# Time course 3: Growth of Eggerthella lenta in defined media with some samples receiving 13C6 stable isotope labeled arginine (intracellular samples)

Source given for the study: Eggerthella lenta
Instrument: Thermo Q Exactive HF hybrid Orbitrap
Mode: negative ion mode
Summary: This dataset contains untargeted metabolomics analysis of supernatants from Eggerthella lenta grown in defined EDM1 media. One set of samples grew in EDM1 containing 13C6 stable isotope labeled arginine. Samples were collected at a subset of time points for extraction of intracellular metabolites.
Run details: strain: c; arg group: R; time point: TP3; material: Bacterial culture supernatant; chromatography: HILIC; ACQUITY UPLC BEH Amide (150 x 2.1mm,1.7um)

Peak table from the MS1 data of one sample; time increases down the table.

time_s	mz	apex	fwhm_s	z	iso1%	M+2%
390	366.784	1.7e4	21	-	-	-
390	187.876	1.3e4	7	-	-	-
390	338.841	1.2e4	10	-	-	-
390	248.961	1.2e4	19	-	-	-
390	172.831	1.2e4	11	-	-	-
390	116.997	1.2e4	13	-	-	-
390	218.964	1.1e4	9	-	-	-
391	138.860	4.9e4	36	-	-	-
391	122.976	2.1e4	33	-	-	-
391	272.883	1.4e4	19	-	-	-
391	240.871	1.3e4	35	-	-	-
392	187.815	5.1e4	10	-	-	-
392	61.980	4.3e4	13	-	-	-
392	385.874	3.4e4	53	-	-	-
392	187.854	3.2e4	19	-	-	-
392	398.795	3.1e4	43	-	-	-
392	161.046	3.0e4	11	-	-	-
392	273.891	2.1e4	14	-	-	-
392	162.831	2.1e4	16	-	-	-
392	195.906	1.5e4	20	-	-	-
392	146.934	1.2e4	7	-	-	-
392	164.798	1.2e4	9	-	-	-
392	190.881	1.1e4	10	-	-	-
392	377.814	1.1e4	16	-	-	-
392	138.907	3.5e4	61	-	-	-
392	117.056	1.3e4	6	-	-	-
392	113.009	1.3e4	3	-	-	-
393	243.899	4.5e4	21	-	-	-
393	122.894	3.9e4	21	-	-	-
394	325.862	1.4e5	15	1	13	33
394	136.910	1.2e5	89	-	-	-
394	128.878	1.2e5	20	-	-	-
394	376.813	7.3e4	84	-	-	-
394	321.904	5.0e4	8	-	-	-
394	145.862	4.9e4	18	-	-	-
394	275.880	4.4e4	10	-	-	-
394	357.881	4.2e4	6	-	-	-
394	229.874	4.1e4	7	-	-	-
394	279.857	3.8e4	9	-	-	-
394	189.811	3.5e4	15	-	-	-
394	189.904	3.1e4	5	-	-	-
394	359.878	3.1e4	3	-	-	-
394	61.997	3.0e4	5	-	-	-
394	177.903	2.7e4	10	-	-	-
394	168.876	2.3e4	30	-	-	-
394	240.856	2.1e4	22	-	-	-
394	223.909	1.6e4	32	-	-	-
394	271.921	1.5e4	8	-	-	-
394	112.964	1.5e4	7	-	-	-
394	320.778	1.5e4	18	-	-	-
395	267.848	1.6e5	7	-	-	-
395	319.828	5.4e4	7	-	-	-
395	169.834	5.1e4	4	-	-	-
395	167.837	4.2e4	5	-	-	-
395	316.833	3.9e4	6	-	-	-
395	306.773	3.2e4	2	-	-	-
395	269.845	2.9e4	6	-	-	-
395	119.947	9.6e4	38	-	-	-
395	222.843	3.9e4	13	-	-	-
395	265.886	3.2e4	4	-	-	-
395	164.797	2.7e4	4	-	-	-
395	133.051	2.2e4	9	-	-	-
396	159.845	1.2e5	4	-	-	-
396	197.794	1.2e5	5	-	-	-
396	195.797	8.7e4	5	-	-	-
396	96.922	8.6e4	2	-	-	-
396	150.887	8.1e4	3	-	-	-
396	134.047	7.3e4	4	-	-	-
396	183.835	5.4e4	11	-	-	-
396	88.041	3.8e4	7	-	-	-
396	75.009	3.6e4	11	-	-	-
396	154.928	3.5e4	2	-	-	-
396	176.039	3.4e4	5	-	-	-
396	164.874	3.3e4	2	-	-	-
396	159.086	2.6e4	57	-	-	-
396	207.051	2.2e4	4	-	-	-
396	132.946	5.9e4	5	-	-	-
398	70.946	5.1e4	5	-	-	-
398	166.866	3.9e4	7	-	-	-
398	295.874	3.6e4	5	-	-	-
398	201.835	3.4e4	4	-	-	-
398	285.814	1.7e5	6	-	-	-
398	301.863	1.4e5	7	-	-	-
398	232.854	1.3e5	5	-	-	-
398	63.956	1.2e5	6	-	-	-
398	64.455	1.2e5	5	-	-	-
398	234.851	1.1e5	4	-	-	-
398	198.594	8.5e4	5	-	-	-
398	64.456	8.0e4	5	-	-	-
398	63.957	8.0e4	5	-	-	-
398	220.854	7.9e4	5	-	-	-
398	287.811	7.8e4	5	-	-	-
398	197.027	7.7e4	7	-	-	-
398	82.972	7.3e4	4	-	-	-
398	195.042	6.7e4	8	-	-	-
398	177.837	6.6e4	5	-	-	-
398	201.748	6.6e4	4	-	-	-
398	196.585	6.3e4	6	-	-	-
398	121.904	6.3e4	3	-	-	-
398	90.988	6.0e4	25	-	-	-
398	184.877	5.2e4	5	-	-	-
398	72.943	5.1e4	4	-	-	-
398	201.857	5.0e4	8	-	-	-
398	64.955	4.8e4	5	-	-	-
398	222.850	4.7e4	7	-	-	-
398	142.973	4.2e4	3	-	-	-
398	220.845	3.7e4	5	-	-	-
399	178.834	7.5e4	5	-	-	-
399	254.827	4.1e4	5	-	-	-
399	300.867	3.2e4	5	-	-	-
399	170.848	1.2e5	5	-	-	-
399	120.908	4.7e4	6	-	-	-
399	191.817	4.6e4	4	-	-	-
399	201.751	4.5e4	7	-	-	-
399	108.902	3.7e4	7	-	-	-
400	166.836	1.6e5	3	-	-	-
400	111.020	1.4e5	53	-	-	-
400	165.844	1.4e5	7	-	-	-
400	98.025	1.1e5	100	-	-	-
400	129.056	9.7e4	55	-	-	-
400	221.903	9.5e4	3	-	-	-
400	208.837	9.1e4	10	-	-	-
400	197.826	8.8e4	6	-	-	-
400	168.832	7.7e4	4	-	-	-
400	199.823	4.3e4	6	-	-	-
400	123.878	4.2e4	9	-	-	-
400	129.019	4.0e4	32	-	-	-
400	89.025	1.5e5	26	-	-	-
400	154.928	5.0e4	4	-	-	-
400	223.900	4.9e4	10	-	-	-
400	177.845	4.5e4	12	-	-	-
400	117.022	3.8e4	6	-	-	-
401	418.606	8.2e4	4	-	-	-
401	101.934	5.8e4	3	-	-	-
401	90.988	5.7e4	9	-	-	-
401	207.894	5.0e4	10	-	-	-
401	119.947	4.6e4	6	-	-	-
401	407.660	4.5e4	3	-	-	-
401	110.899	3.6e4	6	-	-	-
401	390.682	3.4e4	3	-	-	-
401	88.004	3.2e4	10	-	-	-
401	272.768	2.9e4	6	-	-	-
402	206.840	9.2e4	6	-	-	-
402	416.609	7.5e4	3	-	-	-
402	207.782	5.8e4	9	-	-	-
402	444.655	4.6e4	3	-	-	-
402	159.855	2.7e4	4	-	-	-
402	440.661	1.6e5	4	-	-	-
402	441.681	8.8e4	4	-	-	-
402	436.667	5.5e4	4	-	-	-
402	129.867	5.2e4	9	-	-	-
402	186.866	4.0e4	11	-	-	-
402	436.577	2.8e4	3	-	-	-
402	209.840	2.5e4	6	-	-	-
403	438.664	1.4e5	4	-	-	-
403	174.887	5.8e4	7	-	-	-
403	140.879	5.5e4	9	-	-	-
403	443.678	5.3e4	4	-	-	-
403	183.872	5.1e4	6	-	-	-
403	434.579	3.9e4	3	-	-	-
403	201.906	2.1e4	5	-	-	-
404	138.882	9.0e4	10	-	-	-
404	189.858	5.7e4	4	-	-	-
404	166.895	4.6e4	6	-	-	-
404	287.811	3.5e4	4	-	-	-
404	316.707	3.4e4	4	-	-	-
404	382.684	2.8e4	2	-	-	-
404	185.869	2.5e4	3	-	-	-
404	189.870	2.4e4	6	-	-	-
404	121.905	1.4e5	7	-	-	-
404	192.900	1.2e5	5	-	-	-
404	293.741	6.8e4	4	-	-	-
404	136.863	2.5e4	4	-	-	-
404	117.913	2.5e4	7	-	-	-
404	246.847	2.5e4	3	-	-	-
404	141.868	1.9e4	4	-	-	-
404	246.798	1.7e4	3	-	-	-
405	260.816	1.6e5	5	-	-	-
405	187.861	8.6e4	5	-	-	-
405	301.728	8.0e4	4	-	-	-
405	253.794	7.9e4	4	1	22	73
405	229.874	6.9e4	5	-	-	-
405	321.768	6.1e4	3	-	-	-
405	136.910	5.3e4	5	-	-	-
405	196.877	4.4e4	4	-	-	-
405	208.825	4.2e4	5	-	-	-
405	234.851	3.9e4	5	-	-	-
405	225.799	3.6e4	3	-	-	-
405	165.022	3.5e4	11	-	-	-
405	262.892	3.0e4	4	-	-	-
405	355.748	2.9e4	3	-	-	-
405	281.855	2.9e4	3	-	-	-
405	239.903	2.7e4	3	-	-	-
405	138.907	2.6e4	3	-	-	-
405	176.884	2.5e4	4	-	-	-
405	241.849	2.4e4	5	-	-	-
405	303.861	2.0e4	3	-	-	-
405	128.062	1.7e4	14	-	-	-
405	202.908	1.7e4	3	-	-	-
405	239.798	1.6e4	3	-	-	-
405	174.956	1.4e4	4	-	-	-
405	301.863	1.6e5	5	-	-	-
405	171.832	1.4e5	3	-	-	-
405	241.794	1.4e5	4	-	-	-
405	234.820	1.2e5	3	-	-	-
405	199.851	1.2e5	5	-	-	-
405	319.771	1.2e5	3	-	-	-
405	164.898	1.1e5	7	-	-	-
405	170.871	1.1e5	7	-	-	-
405	325.863	1.1e5	3	-	-	-
405	180.900	1.0e5	5	-	-	-
405	222.830	9.3e4	4	-	-	-
405	224.827	9.3e4	3	-	-	-
405	269.845	8.8e4	4	-	-	-
405	319.827	8.7e4	3	-	-	-
405	223.840	8.6e4	4	-	-	-
405	243.791	8.4e4	4	-	-	-
405	244.849	8.2e4	3	-	-	-
405	225.898	8.2e4	5	-	-	-
405	126.881	7.5e4	7	-	-	-
405	261.775	6.8e4	3	-	-	-
405	294.831	6.2e4	3	-	-	-
405	282.841	6.1e4	3	-	-	-
405	220.853	6.0e4	5	-	-	-
405	312.837	5.9e4	3	-	-	-
405	307.762	5.6e4	3	-	-	-
405	263.772	5.5e4	3	-	-	-
405	161.914	5.2e4	7	-	-	-
405	239.852	5.2e4	3	-	-	-
405	161.903	5.2e4	9	-	-	-
405	68.996	5.2e4	9	-	-	-
405	341.719	5.0e4	3	-	-	-
405	189.862	4.7e4	4	-	-	-
405	236.817	4.6e4	3	-	-	-
405	335.891	4.6e4	4	-	-	-
405	266.851	4.6e4	4	-	-	-
405	220.845	4.5e4	5	-	-	-
405	268.848	4.5e4	5	-	-	-
405	235.828	4.4e4	3	-	-	-
405	357.745	4.0e4	3	-	-	-
405	173.829	4.0e4	3	-	-	-
405	194.897	3.9e4	5	-	-	-
405	327.859	3.9e4	3	-	-	-
405	184.877	3.7e4	5	-	-	-
405	313.838	3.5e4	4	-	-	-
405	207.931	3.5e4	10	-	-	-
405	191.858	3.2e4	5	-	-	-
405	262.813	3.1e4	3	-	-	-
405	277.877	3.0e4	3	-	-	-
405	256.846	2.9e4	4	-	-	-
405	214.859	2.4e4	6	-	-	-
405	114.056	2.4e4	6	-	-	-
405	64.955	2.4e4	4	-	-	-
405	64.956	2.3e4	4	-	-	-
405	343.716	2.2e4	4	-	-	-
405	198.865	2.1e4	3	-	-	-
405	275.775	2.1e4	3	-	-	-
405	233.155	2.0e4	5	-	-	-
405	180.877	1.5e4	4	-	-	-
406	215.877	1.6e5	4	-	-	-
406	177.903	1.5e5	4	-	-	-
406	114.934	1.2e5	9	-	-	-
406	132.868	8.5e4	5	-	-	-
406	223.909	7.0e4	4	-	-	-
406	275.880	6.5e4	5	-	-	-
406	357.881	6.5e4	3	-	-	-
406	160.936	6.1e4	4	-	-	-
406	91.020	5.3e4	14	-	-	-
406	321.904	5.3e4	3	-	-	-
406	263.856	4.5e4	3	-	-	-
406	279.858	4.1e4	5	-	-	-
406	75.009	3.5e4	20	-	-	-
406	138.890	3.1e4	4	-	-	-
406	137.898	2.8e4	3	-	-	-
406	96.960	2.6e4	3	-	-	-
406	227.895	2.5e4	5	-	-	-
406	271.921	2.2e4	3	-	-	-
406	130.937	2.2e4	5	-	-	-
406	174.930	1.8e4	5	-	-	-
406	207.051	1.7e4	22	-	-	-
407	328.810	1.7e5	2	-	-	-
407	132.900	1.6e5	3	-	-	-
407	174.926	1.1e5	7	-	-	-
407	137.892	1.0e5	4	-	-	-
407	187.942	8.6e4	2	-	-	-
407	203.083	5.9e4	3	-	-	-
407	232.932	4.2e4	3	-	-	-
407	171.932	3.8e4	7	-	-	-
407	285.909	3.5e4	4	-	-	-
407	105.989	3.1e4	5	-	-	-
407	233.931	2.8e4	9	-	-	-
407	97.931	2.8e4	3	-	-	-
407	175.925	2.5e4	7	-	-	-
407	83.931	2.3e4	4	-	-	-
407	122.976	1.9e4	5	-	-	-
407	128.008	1.6e4	12	-	-	-
408	200.890	4.7e4	3	-	-	-
408	156.013	1.6e4	25	-	-	-
408	248.033	2.8e4	3	-	-	-
408	370.815	1.9e4	4	-	-	-
411	378.204	4.5e4	4	-	-	-
411	202.929	4.3e4	5	-	-	-
411	381.847	2.4e4	8	-	-	-
411	116.012	1.2e4	10	-	-	-
411	632.729	1.1e5	7	1	10	53
411	716.691	7.2e4	6	-	-	-
411	800.652	5.7e4	6	1	45	70
411	90.988	4.8e4	6	-	-	-
411	214.919	3.3e4	9	-	-	-
411	886.612	2.8e4	5	-	-	-
411	384.840	1.7e4	7	-	-	-
411	636.726	1.4e4	7	-	-	-
411	130.930	1.3e4	4	-	-	-
411	158.939	1.2e4	6	-	-	-
412	884.614	2.5e4	6	1	75	-
412	759.671	2.1e4	4	1	76	30
412	758.671	1.5e4	4	-	-	-
412	123.009	1.5e4	16	-	-	-
412	129.373	1.1e4	5	-	-	-
412	300.879	1.1e4	6	-	-	-
413	128.987	1.6e5	4	-	-	-
413	118.051	1.4e5	11	-	-	-
413	718.689	4.3e4	6	-	-	-
413	842.632	2.3e4	3	1	71	-
413	720.687	1.3e4	6	-	-	-
413	804.649	1.1e4	5	-	-	-
413	382.842	9.9e4	9	1	8	-
413	128.934	9.7e4	7	-	-	-
413	717.692	2.0e4	6	-	-	-
413	98.907	1.7e4	6	-	-	-
413	552.763	1.4e4	7	-	-	-
413	468.802	1.4e4	6	-	-	-
413	403.849	1.1e4	5	-	-	-
414	444.813	1.8e4	9	-	-	-
415	130.051	1.6e5	7	-	-	-
415	442.813	2.9e4	10	-	-	-
415	406.769	1.9e4	8	-	-	-
415	538.738	1.7e4	7	-	-	-
415	528.774	1.1e4	4	-	-	-
416	454.777	2.1e4	5	-	-	-
416	490.731	1.7e4	7	-	-	-
416	456.774	1.1e4	7	-	-	-
416	214.049	4.1e4	4	-	-	-
416	370.815	3.1e4	7	-	-	-
416	368.813	2.1e4	7	-	-	-
417	230.013	1.7e5	4	-	-	-
417	89.024	1.3e5	3	-	-	-
417	186.023	8.0e4	3	-	-	-
417	213.010	5.5e4	4	-	-	-
417	406.105	5.3e4	3	-	-	-
417	165.023	4.3e4	5	-	-	-
417	275.010	2.5e4	4	-	-	-
417	321.015	2.1e4	4	-	-	-
417	120.928	2.1e4	11	-	-	-
417	288.851	2.1e4	7	-	-	-
417	280.909	1.9e4	9	-	-	-
418	98.939	1.5e5	5	-	-	-
418	276.018	5.4e4	7	-	-	-
418	115.915	4.2e4	16	-	-	-
418	286.854	3.4e4	7	-	-	-
418	144.915	2.2e4	11	-	-	-
418	364.870	1.3e4	9	-	-	-
418	231.039	1.3e4	4	-	-	-
418	445.941	1.2e4	5	-	-	-
419	200.890	7.0e4	11	-	-	-
419	118.931	6.6e4	9	-	-	-
419	145.950	6.2e4	9	-	-	-
419	358.852	5.0e4	9	-	-	-
419	196.947	1.5e4	11	-	-	-
420	119.035	4.2e4	45	-	-	-
420	360.851	2.6e4	8	-	-	-
420	128.062	1.6e4	11	-	-	-
420	348.822	1.6e4	9	-	-	-
420	280.014	1.5e4	5	-	-	-
420	201.958	1.3e4	7	-	-	-
420	362.848	1.1e4	4	-	-	-
421	100.914	4.7e4	7	-	-	-
421	175.930	1.4e4	28	-	-	-
421	218.964	1.1e4	9	-	-	-
422	91.008	1.9e4	4	-	-	-
422	108.902	1.3e4	5	-	-	-
422	272.820	3.7e4	13	1	23	-
422	162.940	3.4e4	7	-	-	-
422	276.890	2.3e4	9	-	-	-
422	293.176	1.7e4	10	-	-	-
422	132.030	1.7e4	10	-	-	-
422	245.875	1.6e4	12	-	-	-
422	126.881	1.4e4	8	-	-	-
422	86.000	1.2e4	28	-	-	-
422	135.921	1.2e4	6	-	-	-
423	134.865	8.0e4	11	-	-	-
423	164.898	3.0e4	20	-	-	-
423	190.861	2.1e4	10	-	-	-
423	172.868	1.7e4	13	-	-	-
423	180.931	1.7e4	14	-	-	-
423	161.903	1.5e4	18	-	-	-
423	164.035	1.3e4	21	-	-	-
423	205.840	1.2e4	7	-	-	-
423	215.869	2.6e4	8	-	-	-
424	165.894	9.3e4	8	-	-	-
